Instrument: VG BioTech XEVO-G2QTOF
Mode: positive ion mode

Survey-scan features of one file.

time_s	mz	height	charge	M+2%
673	561.374	1.4e2	-	-
673	112.088	3.2e2	-	-
673	349.181	3.1e2	-	-
673	565.139	2.3e2	-	-
673	136.019	2.2e2	-	-
673	526.233	2.0e2	-	-
673	351.185	1.8e2	-	-
673	335.206	1.6e2	-	-
673	158.156	1.5e2	-	-
673	525.207	1.5e2	-	-
673	417.200	1.4e2	-	-
674	207.154	1.7e2	-	-
674	142.091	1.7e2	-	-
674	129.111	1.5e2	-	-
674	60.045	1.5e2	-	-
675	363.151	2.3e2	-	-
675	279.090	1.4e2	-	-
675	334.312	1.3e2	-	-
675	321.140	1.2e2	-	-
675	226.179	4.0e2	-	-
675	202.178	3.8e2	-	-
675	184.986	2.7e2	-	-
675	198.150	1.5e2	-	-
675	589.254	1.4e2	-	-
675	337.196	1.4e2	-	-
675	526.431	1.2e2	-	-
676	143.127	2.0e2	-	-
676	236.140	1.8e2	-	-
676	182.185	1.6e2	-	-
676	256.264	1.5e2	-	-
676	105.955	1.2e2	-	-
677	347.190	1.8e2	-	-
677	136.022	1.7e2	-	-
677	170.095	2.8e2	-	-
677	369.209	1.2e2	-	-
679	234.964	2.6e2	-	-
679	142.098	2.6e2	-	-
679	649.125	2.0e2	-	-
679	297.247	1.8e2	-	-
679	441.270	1.4e2	-	-
679	397.159	1.2e2	-	-
680	526.224	1.9e2	-	-
680	413.178	1.4e2	-	-
680	611.182	1.2e2	-	-
681	423.312	2.9e2	-	-
681	130.157	2.6e2	-	-
681	200.161	2.0e2	-	-
681	381.174	1.7e2	-	-
681	367.186	3.2e2	-	-
681	112.085	2.8e2	-	-
681	336.050	1.5e2	-	-
682	200.164	3.5e2	-	-
682	158.117	3.4e2	-	-
682	354.411	2.6e2	-	-
682	633.097	1.4e2	-	-
682	129.107	1.7e2	-	-
682	409.190	1.5e2	-	-
682	191.959	1.3e2	-	-
683	289.139	3.7e2	-	-
683	381.166	2.9e2	-	-
683	102.091	1.9e2	-	-
683	189.962	1.6e2	-	-
683	383.191	1.5e2	-	-
684	351.192	3.1e2	-	-
684	394.301	1.2e2	-	-
685	281.252	1.5e2	-	-
685	275.127	1.5e2	-	-
685	207.155	3.1e2	-	-
685	565.149	3.1e2	1	-
685	233.076	2.1e2	-	-
685	610.186	1.6e2	-	-
685	235.132	1.6e2	-	-
685	136.019	1.5e2	-	-
687	236.962	1.7e2	-	-
687	112.018	1.6e2	-	-
687	987.629	1.6e2	-	-
687	70.065	1.2e2	-	-
688	130.160	4.0e2	-	-
688	225.173	2.9e2	-	-
688	158.121	2.1e2	-	-
688	200.168	1.6e2	-	-
688	632.109	1.6e2	-	-
689	436.337	1.4e2	-	-
689	920.659	1.2e2	-	-
689	545.874	1.2e2	-	-
690	501.839	4.0e2	2	-
690	392.275	2.2e2	-	-
690	1029.659	2.2e2	-	-
690	254.147	2.1e2	-	-
690	876.657	1.9e2	-	-
690	986.658	3.6e2	-	-
690	167.032	3.1e2	-	-
690	788.615	3.0e2	-	-
690	513.303	2.6e2	-	-
690	899.571	2.5e2	-	-
690	854.545	2.4e2	-	-
690	556.330	1.7e2	-	-
690	471.309	1.4e2	-	-
691	468.283	2.5e2	-	-
691	899.609	2.1e2	-	-
